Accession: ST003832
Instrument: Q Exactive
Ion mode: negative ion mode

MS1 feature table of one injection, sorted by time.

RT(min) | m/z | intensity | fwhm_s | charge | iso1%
10.98 | 549.939 | 7.9e4 | 12 | - | -
10.98 | 146.994 | 7.3e4 | 8 | - | -
10.98 | 603.967 | 6.8e4 | 10 | - | -
10.98 | 404.029 | 6.6e4 | 12 | - | -
10.98 | 94.030 | 5.5e4 | 6 | - | -
10.98 | 382.994 | 5.3e4 | 6 | - | -
10.98 | 171.067 | 4.9e4 | 20 | - | -
10.98 | 249.062 | 4.3e4 | 11 | - | -
10.98 | 344.980 | 4.1e4 | 7 | - | -
10.98 | 186.013 | 4.0e4 | 6 | - | -
10.98 | 136.040 | 4.0e4 | 6 | - | -
11.00 | 426.983 | 1.1e5 | 7 | - | -
11.01 | 537.054 | 1.2e5 | 9 | - | -
11.01 | 289.033 | 1.2e5 | 15 | - | -
11.01 | 217.036 | 7.6e4 | 9 | - | -
11.01 | 244.986 | 4.1e4 | 9 | - | -
11.03 | 516.974 | 2.9e5 | 10 | 2 | 39
11.03 | 528.459 | 7.4e4 | 10 | - | -
11.03 | 587.981 | 2.9e5 | 13 | 1 | 34
11.03 | 506.028 | 1.3e5 | 15 | - | -
11.03 | 264.976 | 1.1e5 | 10 | - | -
11.03 | 570.966 | 1.0e5 | 16 | - | -
11.03 | 558.914 | 8.6e4 | 12 | - | -
11.03 | 508.997 | 8.2e4 | 9 | - | -
11.03 | 281.464 | 6.6e4 | 4 | - | -
11.03 | 325.042 | 5.1e4 | 12 | - | -
11.03 | 275.041 | 4.8e4 | 3 | - | -
11.05 | 545.969 | 3.0e5 | 12 | 1 | 28
11.05 | 505.951 | 1.1e5 | 15 | - | -
11.05 | 506.020 | 7.2e4 | 9 | - | -
11.05 | 574.960 | 4.3e4 | 7 | - | -
11.06 | 127.004 | 4.5e5 | 86 | - | -
11.06 | 78.959 | 3.8e5 | 16 | - | -
11.06 | 439.055 | 1.8e5 | 22 | - | -
11.06 | 563.937 | 8.8e4 | 9 | - | -
11.06 | 509.947 | 8.4e4 | 7 | - | -
11.06 | 74.001 | 8.0e4 | 4 | - | -
11.06 | 438.058 | 7.0e4 | 4 | - | -
11.06 | 293.486 | 6.9e4 | 7 | - | -
11.06 | 309.993 | 5.7e4 | 7 | - | -
11.06 | 631.973 | 5.1e4 | 10 | 1 | 62
11.08 | 207.003 | 5.9e5 | 15 | - | -
11.08 | 72.993 | 2.3e5 | 9 | - | -
11.08 | 158.925 | 2.1e5 | 15 | - | -
11.08 | 367.988 | 1.5e5 | 11 | - | -
11.08 | 207.000 | 1.4e5 | 7 | - | -
11.08 | 284.979 | 1.3e5 | 9 | - | -
11.08 | 252.491 | 7.9e4 | 7 | - | -
11.08 | 573.965 | 6.4e4 | 4 | - | -
11.08 | 346.057 | 5.3e4 | 13 | - | -
11.10 | 264.474 | 5.0e5 | 10 | - | -
11.10 | 437.007 | 1.6e5 | 40 | - | -
11.10 | 308.051 | 6.5e4 | 19 | - | -
11.11 | 71.014 | 4.5e5 | 16 | - | -
11.11 | 423.062 | 3.7e5 | 22 | - | -
11.11 | 392.904 | 2.4e5 | 12 | 1 | 30
11.11 | 944.011 | 1.7e5 | 6 | - | -
11.11 | 111.020 | 1.1e5 | 54 | - | -
11.11 | 331.032 | 1.0e5 | 6 | - | -
11.11 | 244.962 | 1.0e5 | 4 | - | -
11.11 | 81.778 | 9.9e4 | 7 | - | -
11.11 | 440.988 | 8.2e4 | 9 | - | -
11.13 | 261.025 | 7.3e4 | 15 | - | -
11.13 | 367.487 | 5.9e5 | 9 | 1 | 19
11.13 | 87.009 | 5.5e5 | 25 | - | -
11.13 | 134.047 | 4.6e5 | 22 | - | -
11.13 | 74.001 | 2.4e5 | 16 | - | -
11.13 | 138.038 | 2.0e5 | 18 | - | -
11.13 | 713.506 | 1.6e5 | 21 | - | -
11.13 | 536.959 | 1.4e5 | 9 | - | -
11.13 | 403.999 | 9.1e4 | 4 | - | -
11.13 | 71.892 | 8.5e4 | 7 | - | -
11.13 | 589.980 | 8.3e4 | 9 | - | -
11.13 | 331.495 | 8.0e4 | 6 | - | -
11.13 | 233.011 | 7.9e4 | 3 | - | -
11.15 | 307.048 | 6.1e5 | 21 | - | -
11.15 | 423.253 | 4.6e5 | 18 | - | -
11.15 | 306.052 | 1.4e5 | 12 | - | -
11.15 | 424.051 | 8.2e4 | 7 | - | -
11.15 | 438.009 | 5.8e4 | 12 | - | -
11.16 | 135.048 | 3.3e5 | 7 | - | -
11.16 | 105.758 | 3.2e5 | 25 | - | -
11.16 | 88.986 | 1.9e5 | 30 | - | -
11.16 | 567.054 | 1.7e5 | 15 | - | -
11.16 | 965.991 | 1.3e5 | 7 | - | -
11.16 | 422.257 | 1.3e5 | 18 | - | -
11.16 | 307.031 | 1.2e5 | 7 | - | -
11.16 | 348.058 | 1.2e5 | 9 | - | -
11.16 | 421.044 | 8.9e4 | 18 | - | -
11.16 | 353.044 | 6.8e4 | 4 | - | -
11.18 | 207.093 | 4.5e5 | 15 | - | -
11.18 | 422.786 | 3.2e5 | 13 | - | -
11.18 | 72.993 | 3.0e5 | 12 | - | -
11.18 | 422.057 | 2.6e5 | 25 | - | -
11.18 | 417.042 | 2.3e5 | 18 | - | -
11.18 | 228.984 | 1.7e5 | 12 | - | -
11.18 | 422.005 | 1.4e5 | 24 | - | -
11.18 | 289.116 | 1.3e5 | 6 | - | -
11.18 | 101.003 | 1.2e5 | 19 | - | -
11.18 | 304.982 | 1.0e5 | 9 | - | -
11.18 | 260.860 | 8.5e4 | 16 | - | -
11.18 | 501.000 | 8.5e4 | 9 | - | -
11.18 | 105.509 | 7.6e4 | 16 | - | -
11.18 | 350.026 | 6.5e4 | 6 | - | -
11.21 | 402.996 | 4.7e5 | 15 | - | -
11.21 | 333.067 | 3.4e5 | 13 | - | -
11.21 | 421.792 | 7.5e4 | 6 | - | -
11.21 | 256.237 | 7.0e4 | 4 | - | -
11.21 | 263.058 | 6.8e4 | 3 | - | -
11.23 | 206.937 | 3.3e5 | 7 | - | -
11.23 | 135.045 | 2.4e5 | 7 | - | -
11.23 | 112.988 | 1.9e5 | 6 | - | -
11.23 | 116.035 | 1.2e5 | 18 | - | -
11.23 | 421.798 | 1.2e5 | 9 | - | -
11.23 | 227.202 | 7.6e4 | 4 | - | -
11.23 | 238.979 | 6.9e4 | 4 | - | -
11.26 | 378.037 | 4.9e5 | 21 | - | -
11.26 | 422.051 | 2.3e5 | 12 | - | -
11.26 | 362.042 | 2.3e5 | 16 | - | -
11.26 | 282.021 | 2.3e5 | 13 | - | -
11.26 | 352.042 | 1.7e5 | 12 | - | -
11.26 | 95.980 | 1.5e5 | 434 | - | -
11.26 | 199.171 | 1.0e5 | 109 | - | -
11.26 | 516.959 | 9.8e4 | 15 | - | -
11.26 | 423.095 | 7.0e4 | 3 | - | -
11.26 | 424.255 | 6.0e4 | 9 | - | -
11.26 | 497.139 | 5.1e4 | 7 | - | -
11.26 | 348.027 | 5.1e4 | 6 | - | -
11.28 | 422.792 | 3.9e5 | 9 | 1 | 14
11.28 | 71.014 | 3.8e5 | 32 | - | -
11.28 | 104.035 | 2.7e5 | 13 | - | -
11.28 | 278.057 | 1.9e5 | 23 | - | -
11.28 | 290.008 | 1.7e5 | 18 | - | -
11.28 | 423.078 | 1.3e5 | 9 | - | -
11.28 | 117.017 | 1.2e5 | 6 | - | -
11.28 | 319.044 | 9.8e4 | 9 | - | -
11.28 | 84.009 | 9.2e4 | 6 | - | -
11.28 | 267.036 | 9.0e4 | 6 | - | -
11.28 | 422.777 | 8.6e4 | 6 | - | -
11.28 | 334.068 | 8.5e4 | 7 | - | -
11.28 | 479.109 | 6.8e4 | 7 | - | -
11.28 | 536.974 | 6.0e4 | 4 | - | -
11.30 | 422.800 | 2.6e5 | 18 | - | -
11.30 | 424.015 | 2.3e5 | 10 | - | -
11.30 | 424.003 | 8.9e4 | 21 | - | -
11.31 | 176.020 | 3.6e5 | 15 | - | -
11.31 | 379.068 | 8.0e4 | 10 | - | -
11.31 | 117.014 | 7.4e4 | 6 | - | -
11.31 | 307.031 | 5.4e4 | 5 | - | -
11.31 | 309.993 | 4.7e4 | 4 | - | -
11.31 | 422.942 | 4.6e4 | 6 | - | -
11.33 | 207.094 | 2.1e5 | 10 | - | -
11.33 | 364.042 | 1.3e5 | 9 | - | -
11.33 | 129.056 | 9.6e4 | 10 | - | -
11.33 | 308.979 | 7.1e4 | 3 | - | -
11.33 | 527.067 | 6.4e4 | 10 | - | -
11.33 | 474.976 | 6.2e4 | 4 | - | -
11.33 | 381.069 | 5.4e4 | 9 | - | -
11.33 | 392.028 | 5.4e4 | 12 | - | -
11.33 | 244.971 | 4.0e4 | 4 | - | -
11.35 | 426.032 | 3.4e5 | 23 | - | -
11.36 | 135.039 | 4.6e5 | 10 | - | -
11.36 | 423.249 | 2.7e5 | 15 | - | -
11.36 | 112.988 | 2.3e5 | 7 | - | -
11.36 | 359.074 | 7.7e4 | 18 | - | -
11.36 | 135.053 | 7.4e4 | 7 | - | -
11.36 | 259.023 | 7.1e4 | 7 | - | -
11.36 | 423.271 | 6.1e4 | 4 | - | -
11.36 | 445.064 | 5.6e4 | 6 | - | -
11.36 | 536.068 | 4.7e4 | 6 | - | -
11.36 | 246.019 | 4.1e4 | 3 | - | -
11.38 | 241.012 | 2.4e5 | 13 | - | -
11.38 | 72.993 | 1.8e5 | 10 | - | -
11.38 | 135.015 | 1.3e5 | 6 | - | -
11.38 | 449.035 | 1.2e5 | 6 | - | -
11.38 | 429.088 | 9.9e4 | 16 | - | -
11.38 | 422.803 | 9.4e4 | 9 | - | -
11.38 | 423.115 | 5.2e4 | 7 | - | -
11.38 | 230.987 | 5.0e4 | 4 | - | -
11.38 | 267.036 | 4.7e4 | 3 | - | -
11.38 | 263.058 | 4.6e4 | 6 | - | -
11.40 | 425.081 | 2.8e5 | 13 | 1 | 21
11.40 | 432.092 | 6.4e4 | 16 | - | -
11.41 | 207.005 | 2.2e5 | 17 | - | -
11.41 | 149.046 | 1.1e5 | 7 | - | -
11.41 | 86.025 | 9.2e4 | 13 | - | -
11.41 | 138.020 | 9.2e4 | 7 | - | -
11.41 | 88.041 | 5.5e4 | 6 | - | -
11.42 | 232.041 | 6.3e4 | 11 | - | -
11.43 | 118.023 | 7.8e4 | 33 | - | -
11.43 | 633.106 | 7.4e4 | 7 | - | -
11.43 | 422.256 | 6.1e4 | 21 | - | -
11.43 | 668.028 | 5.0e4 | 23 | - | -
11.43 | 422.777 | 4.7e4 | 4 | - | -
11.43 | 427.077 | 4.2e4 | 3 | - | -
11.43 | 338.073 | 4.0e4 | 6 | - | -
11.45 | 135.017 | 1.5e5 | 7 | - | -
11.45 | 100.041 | 1.2e5 | 95 | - | -
11.45 | 117.016 | 5.8e4 | 12 | - | -
11.45 | 598.103 | 5.6e4 | 7 | - | -
11.45 | 422.066 | 4.3e4 | 4 | - | -
11.48 | 135.037 | 2.8e5 | 23 | - | -
11.48 | 157.051 | 7.3e4 | 95 | - | -
11.48 | 112.012 | 5.8e4 | 7 | - | -
11.48 | 421.804 | 5.1e4 | 12 | - | -
11.48 | 557.082 | 5.0e4 | 14 | - | -
11.50 | 184.986 | 1.8e5 | 17 | - | -
11.50 | 341.074 | 1.8e5 | 12 | 1 | 24
11.50 | 304.088 | 1.5e5 | 10 | - | -
11.50 | 135.040 | 1.2e5 | 8 | - | -
11.50 | 143.072 | 8.0e4 | 131 | - | -
11.50 | 100.986 | 7.7e4 | 9 | - | -
11.50 | 256.237 | 5.2e4 | 6 | - | -
11.50 | 423.270 | 5.0e4 | 6 | - | -
11.50 | 381.009 | 4.0e4 | 27 | - | -
11.52 | 285.073 | 2.9e5 | 12 | 1 | 14
11.52 | 460.004 | 4.9e4 | 27 | - | -
11.53 | 135.071 | 5.6e5 | 11 | - | -
11.53 | 423.248 | 2.0e5 | 6 | - | -
11.53 | 135.013 | 1.2e5 | 12 | - | -
11.53 | 177.041 | 9.1e4 | 32 | - | -
11.53 | 207.093 | 8.6e4 | 9 | - | -
11.53 | 138.038 | 8.3e4 | 14 | - | -
11.53 | 115.040 | 6.3e4 | 7 | - | -
11.53 | 275.089 | 6.2e4 | 11 | - | -
11.53 | 109.041 | 4.2e4 | 8 | - | -
11.55 | 87.009 | 3.7e5 | 6 | - | -
11.55 | 402.012 | 2.1e5 | 12 | - | -
11.55 | 452.994 | 1.5e5 | 43 | 1 | 19
11.55 | 138.020 | 1.0e5 | 371 | - | -
11.55 | 511.106 | 9.7e4 | 12 | 1 | 31
11.55 | 423.262 | 6.6e4 | 9 | - | -
11.55 | 230.000 | 5.8e4 | 9 | - | -
11.55 | 244.971 | 5.4e4 | 22 | - | -
11.55 | 380.017 | 5.3e4 | 17 | - | -
11.55 | 90.028 | 5.1e4 | 30 | - | -
11.55 | 172.986 | 4.8e4 | 6 | - | -
11.55 | 101.036 | 4.6e4 | 269 | - | -
11.55 | 466.987 | 4.1e4 | 5 | - | -
11.57 | 533.088 | 1.4e5 | 12 | 1 | 23
11.58 | 112.988 | 3.1e5 | 9 | - | -
11.58 | 422.795 | 1.7e5 | 15 | - | -
11.58 | 135.039 | 1.6e5 | 24 | - | -
11.58 | 96.978 | 1.1e5 | 347 | - | -
11.58 | 72.993 | 1.1e5 | 8 | - | -
11.58 | 326.974 | 5.7e4 | 11 | - | -
11.58 | 394.977 | 5.1e4 | 8 | - | -
11.60 | 310.989 | 1.2e5 | 39 | - | -
11.60 | 98.967 | 1.2e5 | 175 | - | -
11.60 | 80.965 | 9.9e4 | 17 | - | -
11.60 | 534.997 | 9.5e4 | 6 | - | -
11.60 | 142.051 | 9.2e4 | 116 | - | -
11.60 | 171.103 | 8.3e4 | 53 | - | -
11.60 | 114.056 | 7.5e4 | 91 | - | -
11.60 | 78.959 | 7.1e4 | 14 | - | -
11.60 | 207.001 | 5.9e4 | 11 | - | -
11.60 | 145.051 | 5.8e4 | 73 | - | -
11.60 | 736.986 | 5.4e4 | 14 | - | -
11.60 | 238.979 | 5.1e4 | 12 | - | -
11.60 | 368.978 | 4.9e4 | 11 | - | -
11.60 | 238.008 | 4.4e4 | 6 | - | -
11.62 | 334.011 | 3.1e5 | 14 | - | -
11.62 | 263.022 | 7.7e4 | 11 | - | -
11.63 | 459.002 | 2.9e5 | 39 | - | -
11.63 | 350.042 | 2.9e5 | 46 | - | -
11.63 | 157.124 | 1.8e5 | 388 | - | -
11.63 | 365.035 | 1.8e5 | 26 | 1 | 18
11.63 | 188.982 | 1.2e5 | 53 | - | -
11.63 | 207.025 | 1.1e5 | 12 | - | -
11.63 | 116.035 | 1.1e5 | 218 | - | -
11.63 | 206.031 | 5.7e4 | 9 | - | -
11.63 | 757.969 | 5.5e4 | 9 | - | -
11.63 | 385.009 | 5.5e4 | 33 | - | -
11.63 | 556.980 | 5.1e4 | 9 | - | -
11.63 | 387.016 | 4.7e4 | 24 | - | -
11.65 | 645.043 | 4.0e4 | 17 | - | -
11.66 | 157.012 | 3.3e5 | 51 | - | -
11.66 | 149.046 | 9.6e4 | 14 | - | -
11.66 | 149.009 | 8.1e4 | 14 | - | -
11.66 | 235.046 | 7.0e4 | 9 | - | -
11.66 | 123.057 | 6.0e4 | 38 | - | -
11.66 | 689.009 | 5.8e4 | 23 | - | -
11.66 | 295.031 | 5.5e4 | 12 | - | -
11.66 | 653.029 | 4.1e4 | 5 | - | -
11.68 | 228.997 | 5.6e5 | 48 | - | -
11.68 | 744.088 | 8.4e4 | 17 | - | -
11.68 | 161.046 | 6.5e4 | 41 | - | -
11.68 | 112.040 | 6.0e4 | 91 | - | -
11.68 | 373.020 | 5.5e4 | 5 | - | -
11.68 | 683.000 | 5.3e4 | 23 | - | -
11.68 | 535.085 | 4.9e4 | 5 | - | -
11.70 | 365.022 | 1.1e5 | 23 | - | -
11.71 | 667.027 | 2.0e5 | 24 | - | -
11.71 | 445.005 | 7.3e4 | 24 | - | -
11.71 | 93.035 | 6.9e4 | 83 | - | -
11.71 | 227.202 | 6.4e4 | 38 | - | -
11.71 | 336.047 | 6.2e4 | 11 | - | -
11.71 | 371.539 | 5.5e4 | 9 | - | -
11.73 | 112.999 | 7.5e4 | 264 | - | -
11.73 | 127.040 | 6.3e4 | 23 | - | -
11.73 | 135.044 | 5.9e4 | 6 | - | -
11.73 | 364.053 | 5.0e4 | 15 | - | -
11.73 | 83.025 | 4.0e4 | 57 | - | -
11.75 | 293.050 | 1.8e5 | 24 | - | -
11.75 | 643.120 | 5.8e4 | 14 | - | -
11.76 | 338.067 | 5.2e5 | 12 | 1 | 11
11.76 | 335.043 | 4.4e5 | 20 | - | -
11.76 | 239.004 | 1.1e5 | 25 | - | -
11.76 | 395.029 | 1.0e5 | 15 | - | -
11.76 | 291.088 | 7.6e4 | 14 | - | -
11.78 | 135.073 | 2.9e5 | 8 | - | -
11.78 | 404.029 | 1.2e5 | 30 | - | -
11.78 | 185.112 | 9.8e4 | 365 | - | -
11.78 | 135.040 | 6.9e4 | 9 | - | -
11.78 | 568.073 | 5.9e4 | 9 | 1 | 35
11.78 | 157.087 | 4.6e4 | 399 | - | -
11.78 | 232.041 | 4.3e4 | 6 | - | -
11.81 | 168.982 | 1.7e5 | 12 | - | -
11.81 | 135.013 | 6.6e4 | 12 | - | -
11.81 | 144.031 | 6.3e4 | 62 | - | -
11.81 | 143.035 | 5.8e4 | 9 | - | -
11.81 | 233.155 | 5.3e4 | 13 | - | -
11.81 | 388.967 | 5.2e4 | 41 | - | -
11.81 | 135.015 | 4.9e4 | 6 | - | -
11.81 | 87.045 | 4.8e4 | 69 | - | -
11.81 | 148.034 | 4.6e4 | 178 | - | -
11.81 | 275.041 | 4.0e4 | 20 | - | -
11.83 | 465.984 | 5.2e4 | 18 | - | -
11.83 | 288.084 | 5.0e4 | 15 | - | -
11.83 | 334.047 | 1.3e5 | 21 | - | -
11.83 | 483.044 | 1.1e5 | 12 | 1 | 21
11.83 | 130.051 | 9.7e4 | 221 | - | -
11.83 | 152.036 | 6.6e4 | 233 | - | -
11.83 | 318.047 | 6.5e4 | 21 | - | -
11.83 | 193.036 | 5.2e4 | 11 | - | -
11.83 | 100.012 | 4.2e4 | 34 | - | -
11.83 | 156.031 | 4.0e4 | 14 | - | -
11.85 | 424.042 | 5.2e5 | 9 | - | -
11.85 | 268.039 | 6.3e4 | 14 | - | -
11.86 | 135.070 | 1.5e5 | 6 | - | -
11.86 | 439.035 | 1.4e5 | 10 | 1 | 16
11.86 | 205.036 | 1.1e5 | 15 | - | -
11.86 | 135.045 | 6.7e4 | 8 | - | -
11.86 | 232.010 | 5.8e4 | 14 | - | -
11.86 | 122.025 | 4.8e4 | 98 | - | -
11.86 | 125.025 | 4.5e4 | 61 | - | -
11.86 | 309.047 | 4.5e4 | 11 | - | -
11.86 | 129.039 | 4.1e4 | 14 | - | -
11.86 | 220.179 | 4.0e4 | 6 | - | -
11.86 | 146.025 | 4.0e4 | 6 | - | -
11.88 | 348.058 | 6.5e4 | 28 | 1 | 10
11.88 | 100.988 | 1.5e5 | 18 | - | -
11.88 | 126.020 | 1.3e5 | 17 | - | -
11.88 | 113.036 | 1.3e5 | 426 | - | -
11.88 | 417.054 | 1.2e5 | 9 | - | -
11.88 | 353.054 | 7.7e4 | 12 | - | -
11.88 | 336.058 | 5.9e4 | 28 | - | -
11.88 | 158.010 | 5.5e4 | 29 | - | -
11.88 | 426.058 | 5.3e4 | 6 | - | -
11.88 | 345.059 | 5.1e4 | 20 | - | -
11.88 | 171.067 | 4.6e4 | 176 | - | -
11.90 | 427.055 | 1.5e5 | 11 | 1 | 16
11.90 | 393.049 | 1.4e5 | 18 | 1 | 12
11.90 | 279.036 | 6.9e4 | 16 | - | -
11.91 | 87.009 | 4.2e5 | 17 | - | -
11.91 | 841.157 | 1.8e5 | 12 | 1 | 39
11.91 | 188.020 | 1.3e5 | 20 | - | -
11.91 | 440.999 | 9.2e4 | 12 | - | -
11.91 | 819.172 | 7.5e4 | 11 | - | -
11.91 | 166.976 | 7.0e4 | 17 | - | -
11.91 | 374.998 | 4.8e4 | 10 | - | -
11.91 | 162.013 | 4.4e4 | 12 | - | -
11.91 | 88.984 | 4.1e4 | 8 | - | -
11.93 | 154.999 | 2.7e5 | 157 | - | -
11.93 | 337.042 | 1.4e5 | 15 | 1 | 15
11.93 | 349.042 | 1.1e5 | 17 | - | -
11.93 | 318.993 | 6.6e4 | 13 | - | -
11.93 | 863.137 | 5.3e4 | 14 | - | -
11.93 | 669.063 | 5.0e4 | 13 | - | -
11.93 | 235.027 | 5.0e4 | 18 | - | -
11.93 | 406.045 | 4.8e4 | 26 | - | -
11.93 | 102.020 | 4.6e4 | 57 | - | -
11.96 | 338.967 | 2.1e5 | 12 | 1 | 12
11.96 | 306.570 | 6.1e4 | 14 | - | -
11.96 | 304.997 | 5.5e5 | 14 | - | -
11.96 | 312.008 | 2.5e5 | 22 | - | -
11.96 | 304.000 | 1.5e5 | 15 | - | -
11.96 | 269.015 | 9.0e4 | 21 | - | -
11.96 | 134.048 | 7.4e4 | 6 | - | -
11.96 | 322.972 | 7.3e4 | 12 | - | -
11.96 | 175.017 | 6.0e4 | 9 | - | -
11.96 | 416.944 | 5.4e4 | 13 | 1 | 14
11.98 | 340.983 | 4.5e4 | 12 | - | -
11.99 | 613.145 | 5.9e5 | 13 | 1 | 45
11.99 | 308.073 | 3.2e5 | 13 | 2 | 21
11.99 | 71.014 | 3.0e5 | 49 | - | -
11.99 | 88.966 | 1.3e5 | 5 | - | -
11.99 | 247.008 | 1.1e5 | 14 | - | -
11.99 | 709.120 | 5.6e4 | 26 | - | -
11.99 | 143.035 | 4.4e4 | 52 | - | -
